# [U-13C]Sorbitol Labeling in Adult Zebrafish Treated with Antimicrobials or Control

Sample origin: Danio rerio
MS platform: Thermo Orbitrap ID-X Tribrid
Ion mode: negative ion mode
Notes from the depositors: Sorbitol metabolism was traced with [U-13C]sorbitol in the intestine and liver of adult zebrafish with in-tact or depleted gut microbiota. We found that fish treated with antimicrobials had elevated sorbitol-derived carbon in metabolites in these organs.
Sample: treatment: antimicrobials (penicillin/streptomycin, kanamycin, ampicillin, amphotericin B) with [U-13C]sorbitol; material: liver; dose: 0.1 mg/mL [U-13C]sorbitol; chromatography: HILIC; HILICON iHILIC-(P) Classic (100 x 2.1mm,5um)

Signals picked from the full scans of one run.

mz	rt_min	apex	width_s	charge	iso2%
496.269	2.08	3.7e3	19	-	-
185.045	2.08	3.7e3	6	-	-
212.979	2.08	3.5e3	10	-	-
171.102	2.09	5.4e4	21	-	-
156.998	2.09	1.7e4	21	-	-
115.076	2.09	1.6e4	17	-	-
427.179	2.09	8.3e3	9	-	-
295.191	2.09	8.3e3	21	1	-
748.528	2.09	4.5e3	9	-	-
201.076	2.09	4.2e3	19	-	-
239.092	2.09	3.9e3	21	-	-
525.303	2.09	3.8e3	18	-	-
479.297	2.09	3.6e3	12	-	-
464.315	2.09	3.4e3	11	-	-
348.184	2.09	3.4e3	6	-	-
124.040	2.09	4.2e3	12	-	-
110.036	2.09	3.3e3	11	-	-
245.048	2.10	1.5e4	14	-	-
112.999	2.10	1.0e4	50	-	-
516.280	2.10	8.8e3	17	-	-
130.059	2.10	3.9e3	16	-	-
127.040	2.10	3.8e3	10	-	-
762.508	2.11	7.6e4	13	1	-
284.267	2.11	1.7e4	23	-	-
786.508	2.11	1.1e4	10	1	-
766.538	2.11	8.0e3	10	-	-
360.148	2.11	7.7e3	15	-	-
776.524	2.11	5.8e3	12	-	-
341.270	2.11	5.2e3	5	-	-
80.975	2.11	4.6e3	7	-	-
203.023	2.11	3.0e3	3	-	-
248.973	2.12	3.6e4	21	-	-
211.061	2.12	1.0e4	7	-	-
298.156	2.12	6.5e3	10	-	-
236.096	2.12	5.6e3	16	-	-
99.009	2.12	4.9e3	10	-	-
217.108	2.12	4.0e3	20	-	-
227.201	2.12	1.0e4	23	-	-
167.071	2.12	4.8e3	13	-	-
177.040	2.12	4.4e3	8	-	-
838.560	2.12	3.4e3	11	-	-
531.256	2.13	5.5e3	6	-	-
238.108	2.13	3.3e3	4	-	-
297.153	2.14	2.6e4	19	-	-
736.492	2.14	1.5e4	11	-	-
128.035	2.14	1.3e4	23	-	-
742.539	2.14	1.2e4	11	-	-
253.217	2.14	5.7e3	25	-	-
120.038	2.15	5.2e4	8	1	-
155.005	2.15	1.9e4	10	-	-
351.221	2.15	1.1e4	18	1	19
312.172	2.15	1.1e4	18	-	-
738.507	2.15	9.7e3	12	-	-
117.019	2.15	8.8e3	17	-	-
390.294	2.15	7.9e3	23	-	-
157.006	2.15	7.3e3	20	-	-
78.919	2.15	5.2e3	13	-	-
183.992	2.15	4.0e3	22	-	-
144.045	2.15	3.5e3	9	-	-
100.004	2.15	3.5e3	5	-	-
441.224	2.15	1.0e4	21	1	-
87.009	2.15	7.6e3	5	-	-
132.923	2.15	6.7e3	6	-	-
191.107	2.15	6.3e3	15	-	-
199.061	2.15	6.1e3	7	-	-
165.019	2.15	4.5e3	10	-	-
114.019	2.15	3.8e3	18	-	-
285.134	2.15	3.3e3	14	-	-
156.001	2.16	2.6e4	21	-	-
155.006	2.16	9.9e3	8	-	-
80.917	2.16	5.0e3	9	-	-
114.936	2.16	3.9e3	5	-	-
267.586	2.16	3.6e3	7	-	-
84.009	2.16	3.6e3	16	-	-
555.273	2.16	2.9e3	5	-	-
151.043	2.17	6.3e4	9	1	-
131.035	2.17	1.8e4	21	-	-
240.969	2.17	8.4e3	19	-	-
715.511	2.17	8.4e3	8	-	-
548.298	2.17	7.3e3	8	-	-
173.045	2.17	5.2e3	13	-	-
161.045	2.17	5.0e3	5	-	-
739.511	2.17	4.8e3	10	-	-
201.149	2.17	3.7e3	12	-	-
389.291	2.18	3.0e4	22	-	-
136.991	2.18	1.5e4	8	-	-
764.523	2.18	1.2e4	4	-	-
396.348	2.18	1.1e4	16	-	-
743.543	2.18	7.0e3	5	-	-
159.066	2.19	1.5e4	21	-	-
531.269	2.19	1.3e4	6	-	-
173.424	2.19	8.1e3	3	-	-
105.970	2.19	6.4e3	4	-	-
111.020	2.19	5.0e3	3	-	-
740.523	2.19	4.7e3	10	-	-
95.025	2.19	3.4e3	7	-	-
219.175	2.19	3.3e3	20	-	-
208.072	2.19	4.0e3	18	-	-
130.051	2.19	3.2e3	6	-	-
417.322	2.20	3.2e4	23	-	-
179.046	2.20	2.6e4	10	1	-
714.508	2.20	1.5e4	10	-	-
199.170	2.20	9.5e3	24	-	-
223.019	2.20	9.2e3	19	-	-
155.006	2.20	8.6e3	5	-	-
241.217	2.20	7.4e3	6	-	-
137.024	2.20	6.0e3	8	-	-
172.991	2.20	5.9e3	14	-	-
307.166	2.20	5.5e3	6	-	-
227.203	2.20	5.3e3	3	-	-
87.045	2.20	4.5e3	7	-	-
110.025	2.20	3.9e3	9	-	-
527.306	2.20	3.9e3	6	-	-
327.180	2.20	3.7e3	10	-	-
397.352	2.20	3.6e3	14	-	-
295.183	2.20	3.3e3	3	-	-
158.939	2.21	5.8e3	13	-	-
337.236	2.21	3.5e3	18	-	-
74.025	2.21	3.2e3	7	-	-
379.252	2.22	7.3e3	18	-	-
150.056	2.22	4.7e3	9	-	-
365.268	2.22	3.1e3	4	-	-
151.043	2.23	6.0e4	4	-	-
114.934	2.23	8.7e3	6	-	-
135.045	2.23	4.3e3	4	-	-
213.185	2.23	3.5e3	7	-	-
248.096	2.24	2.3e4	7	1	-
269.041	2.24	5.3e3	7	-	-
208.065	2.24	5.1e3	3	-	-
99.926	2.24	4.0e3	4	-	-
232.924	2.24	3.0e3	7	-	-
193.083	2.25	1.5e4	3	-	-
199.171	2.25	5.5e3	4	-	-
747.980	2.25	4.0e3	3	-	-
799.597	2.26	1.8e4	3	1	-
177.092	2.26	4.8e3	5	-	-
761.581	2.26	5.3e4	2	1	-
239.140	2.26	5.5e3	7	-	-
277.122	2.26	5.4e3	3	-	-
513.288	2.30	9.3e4	4	-	-
131.071	2.31	7.6e4	3	-	-
135.971	2.31	7.0e4	1	-	-
202.079	2.31	1.8e4	7	-	-
143.071	2.32	6.6e4	3	-	-
578.346	2.32	3.7e4	2	-	-
236.004	2.32	3.4e4	3	-	-
144.045	2.32	3.1e4	2	-	-
177.040	2.32	3.1e4	3	-	-
396.087	2.32	3.1e4	2	-	-
506.325	2.32	2.7e4	2	-	-
582.378	2.32	2.7e4	2	-	-
464.315	2.32	2.4e4	2	-	-
368.280	2.32	1.9e4	3	1	-
356.103	2.33	8.1e4	2	1	-
397.187	2.33	3.3e4	3	-	-
189.113	2.33	2.9e4	3	-	-
134.047	2.33	1.6e4	3	-	-
305.115	2.33	1.1e4	1	-	-
171.066	2.33	1.1e4	13	-	-
227.092	2.33	1.0e4	3	-	-
239.118	2.33	9.2e3	2	-	-
350.109	2.33	8.5e3	3	-	-
99.008	2.33	7.8e3	1	-	-
151.040	2.33	7.6e3	4	-	-
137.035	2.33	7.6e3	4	-	-
175.097	2.33	7.0e3	3	-	-
136.863	2.33	5.3e3	2	-	-
296.082	2.33	1.9e4	2	-	-
127.897	2.33	1.7e4	4	-	-
250.093	2.33	1.3e4	3	-	-
154.087	2.33	1.2e4	4	-	-
356.171	2.33	1.1e4	4	-	-
297.099	2.33	7.9e3	2	-	-
209.055	2.33	7.4e3	3	-	-
201.113	2.33	6.2e3	5	-	-
597.303	2.33	5.9e3	3	-	-
158.939	2.33	5.1e3	3	-	-
117.019	2.33	4.8e3	8	-	-
612.336	2.33	4.6e3	3	-	-
221.154	2.33	3.4e3	3	-	-
173.082	2.34	4.3e4	4	1	-
293.176	2.34	3.1e4	11	-	-
248.973	2.34	1.5e4	14	-	-
417.322	2.34	1.3e4	12	-	-
124.051	2.34	9.8e3	4	-	-
166.051	2.34	9.8e3	2	-	-
546.284	2.34	6.5e3	3	-	-
227.201	2.34	6.2e3	14	-	-
614.306	2.34	5.6e3	4	-	-
147.030	2.34	5.0e3	6	-	-
179.046	2.35	5.3e3	7	-	-
115.076	2.35	4.6e3	80	-	-
227.128	2.35	4.1e3	3	-	-
441.224	2.35	4.1e3	9	-	-
128.010	2.35	3.6e3	22	-	-
147.066	2.36	1.1e4	7	-	-
571.289	2.36	4.9e3	3	-	-
201.076	2.36	4.2e3	5	-	-
166.053	2.36	3.5e3	3	-	-
191.107	2.36	3.1e3	21	-	-
185.082	2.36	7.1e4	6	1	-
115.040	2.36	3.0e4	4	-	-
496.268	2.36	1.1e4	5	1	-
157.050	2.36	6.9e3	7	-	-
156.001	2.36	6.7e3	86	-	-
145.014	2.36	6.1e3	6	-	-
279.232	2.36	5.7e3	7	-	-
127.015	2.36	5.4e3	7	-	-
87.020	2.36	5.3e3	2	-	-
616.277	2.36	3.3e3	2	-	-
114.019	2.36	3.1e3	5	-	-
180.033	2.37	5.0e4	5	1	-
83.025	2.37	4.6e3	7	-	-
119.039	2.37	4.4e3	3	-	-
171.067	2.37	3.8e3	7	-	-
161.045	2.38	4.5e3	7	-	-
200.129	2.38	3.4e3	4	-	-
151.043	2.39	5.7e3	3	-	-
206.082	2.39	5.4e3	4	-	-
171.139	2.39	4.6e3	17	-	-
360.312	2.39	3.3e3	8	-	-
145.051	2.40	3.3e4	6	1	-
199.170	2.40	4.3e3	15	-	-
242.177	2.40	4.0e3	6	-	-
94.981	2.41	1.7e4	3	-	-
101.061	2.41	5.2e3	6	-	-
101.025	2.41	3.5e3	8	-	-
229.155	2.42	4.0e3	7	-	-
266.589	2.42	3.3e3	3	-	-
205.037	2.42	3.3e3	6	-	-
89.024	2.42	4.5e4	6	-	-
352.213	2.42	2.9e3	12	-	-
172.098	2.44	7.2e3	4	-	-
155.005	2.44	3.2e3	11	-	-
125.900	2.45	2.6e4	14	-	-
173.083	2.45	3.5e3	4	-	-
284.269	2.45	3.1e3	5	-	-
85.030	2.46	6.7e4	8	1	-
255.233	2.47	7.1e4	17	-	-
123.902	2.47	6.6e4	12	-	-
151.043	2.47	4.7e3	3	-	-
99.020	2.47	3.2e3	4	-	-
162.982	2.51	4.7e4	75	-	-
407.280	2.51	4.9e3	8	1	-
109.041	2.51	3.2e3	6	-	-
117.056	2.52	4.7e4	5	-	-
156.991	2.52	2.4e4	19	-	-
180.030	2.52	8.7e3	11	-	-
127.040	2.52	6.0e3	13	-	-
89.024	2.53	5.9e4	14	-	-
248.096	2.53	5.0e3	7	-	-
146.025	2.54	9.6e3	144	-	-
225.051	2.54	5.6e3	6	-	-
147.030	2.56	3.8e3	11	-	-
82.041	2.56	3.3e3	4	-	-
99.009	2.58	6.6e3	2	-	-
254.017	2.59	4.9e3	7	1	-
117.056	2.62	7.4e4	6	1	-
96.960	2.62	1.3e4	6	-	-
115.041	2.62	3.2e3	7	-	-
289.958	2.63	6.7e3	7	-	-
193.023	2.64	3.4e3	6	-	-
390.323	2.65	1.8e4	21	1	-
96.970	2.66	4.3e3	7	-	-
101.061	2.66	3.2e3	4	-	-
205.984	2.67	9.2e3	5	-	-
125.024	2.67	4.5e3	7	-	-
192.068	2.67	3.5e3	7	-	-
120.039	2.68	9.2e3	5	-	-
192.066	2.69	9.4e3	8	-	-
180.032	2.69	3.6e3	4	-	-
203.032	2.71	6.5e3	8	-	-
101.025	2.71	3.6e3	6	-	-
136.863	2.71	3.4e3	18	-	-
203.034	2.72	3.4e3	9	-	-
71.014	2.73	1.8e4	4	-	-
115.006	2.73	3.8e3	7	-	-
121.032	2.74	1.2e4	7	-	-
71.014	2.75	2.0e4	7	-	-
190.054	2.76	4.4e3	10	-	-
116.007	2.76	3.6e3	8	-	-
99.009	2.80	1.7e4	9	-	-
114.936	2.80	1.3e4	7	-	-
246.007	2.81	6.2e3	6	-	-
186.113	2.81	5.4e3	7	-	-
133.050	2.81	3.4e3	9	-	-
376.307	2.84	9.0e4	15	1	-
155.005	2.87	3.5e3	9	-	-
85.030	2.88	3.2e3	5	-	-
281.062	2.88	3.1e3	7	-	-
94.981	2.89	6.0e4	15	-	-
151.043	2.89	4.7e3	13	-	-
89.024	2.90	6.7e4	58	-	-
117.056	2.90	5.5e4	5	-	-
99.009	2.90	1.6e4	9	-	-
116.072	2.90	1.1e4	48	-	-
176.038	2.90	6.0e3	10	1	-
88.004	2.90	3.2e3	10	-	-
146.908	2.91	9.7e3	8	-	-
498.326	2.91	8.5e3	10	-	-
141.020	2.91	8.3e3	21	-	-
148.906	2.91	4.9e3	3	-	-
101.061	2.91	3.9e3	5	-	-
73.030	2.92	5.5e4	11	-	-
114.936	2.92	1.6e4	7	-	-
267.108	2.92	1.1e4	8	1	-
155.874	2.92	5.1e3	7	-	-
148.906	2.93	4.5e3	5	-	-
223.019	2.93	2.9e3	17	-	-
116.972	2.95	4.6e3	12	-	-
124.040	2.96	3.8e3	23	-	-
128.010	2.96	3.1e3	5	-	-
208.987	2.97	3.1e3	4	-	-
151.043	2.98	5.1e3	31	-	-
127.001	2.98	3.4e3	63	-	-
143.021	2.98	2.9e3	51	-	-
172.958	2.99	3.9e3	52	-	-
83.025	3.00	9.1e4	8	-	-
156.991	3.00	2.6e4	24	-	-
116.972	3.00	4.3e3	30	-	-
128.010	3.00	3.7e3	26	-	-
280.086	3.01	3.9e3	9	-	-
120.039	3.03	2.1e4	4	-	-
99.009	3.03	1.3e4	4	-	-
87.003	3.03	4.1e3	85	-	-
147.030	3.03	3.8e3	29	-	-
141.020	3.04	8.4e3	11	-	-
217.003	3.05	1.4e4	39	-	-
133.992	3.05	1.0e4	5	-	-
286.041	3.05	3.4e3	36	-	-
145.050	3.06	1.1e4	15	-	-
82.041	3.08	2.9e3	7	-	-
180.031	3.09	3.6e3	2	-	-
234.081	3.10	8.2e4	8	1	2
297.076	3.10	5.9e3	11	-	-
134.865	3.10	4.4e3	14	-	-
131.071	3.10	3.6e3	25	-	-
111.009	3.13	4.4e3	7	-	-
147.066	3.14	2.7e4	20	-	-
114.936	3.14	1.2e4	4	-	-
119.947	3.14	9.5e3	84	-	-
99.009	3.15	1.5e4	10	-	-
177.022	3.15	1.2e4	8	1	-
98.025	3.15	5.8e3	43	-	-
147.030	3.17	3.4e3	22	-	-
120.038	3.19	2.7e4	7	-	-
173.045	3.19	2.9e3	13	-	-
114.936	3.19	1.2e4	7	-	-
137.035	3.21	1.0e4	7	-	-
141.020	3.21	8.5e3	19	-	-
98.061	3.21	5.9e3	10	-	-
146.969	3.21	3.4e3	27	-	-
106.041	3.21	3.2e3	10	-	-
208.987	3.21	3.1e3	5	-	-
142.051	3.23	2.1e4	10	-	-
95.025	3.23	3.0e3	7	-	-
127.003	3.23	3.0e3	4	-	-
134.047	3.25	1.6e4	3	-	-
127.004	3.26	4.0e3	5	-	-
98.025	3.26	3.7e3	5	-	-
166.054	3.27	3.3e3	28	-	-
145.014	3.28	6.7e4	7	1	-
136.892	3.30	6.3e3	54	1	-
134.895	3.31	2.2e4	41	-	-
266.089	3.31	3.8e3	9	-	-
180.032	3.31	3.4e3	2	-	-
111.020	3.31	3.2e3	9	-	-
329.085	3.32	7.1e3	10	-	-
121.039	3.32	4.1e3	41	-	-
134.047	3.33	5.8e4	8	1	-
326.111	3.34	2.0e4	10	1	-
197.043	3.34	5.1e3	13	-	-
161.045	3.34	5.1e3	15	-	-
229.061	3.35	5.2e3	9	-	-
195.087	3.35	3.7e3	14	-	-
151.061	3.37	2.1e4	10	1	-
97.029	3.37	3.3e3	14	-	-
173.423	3.38	3.1e3	14	-	-
73.030	3.39	1.6e4	4	-	-
114.936	3.39	1.4e4	10	-	-
88.041	3.39	4.5e3	7	-	-
94.981	3.40	7.4e4	31	-	-
88.004	3.40	3.3e3	2	-	-
141.020	3.43	9.2e3	2	-	-
146.969	3.43	4.0e3	11	-	-
112.052	3.44	4.4e4	13	-	-
104.044	3.45	5.2e3	2	-	-
141.020	3.46	7.5e3	16	-	-
322.086	3.46	4.5e3	7	1	-
76.970	3.48	5.7e3	29	-	-
87.045	3.48	5.2e3	20	-	-
256.238	3.48	3.8e3	6	-	-
82.041	3.48	3.7e3	6	-	-
99.009	3.49	1.6e4	33	-	-
110.976	3.50	9.4e3	7	-	-
166.054	3.50	3.2e3	22	-	-
109.041	3.53	3.3e3	8	-	-
151.043	3.54	4.3e3	7	-	-
114.936	3.55	9.4e3	5	-	-
101.061	3.55	6.6e3	4	-	-
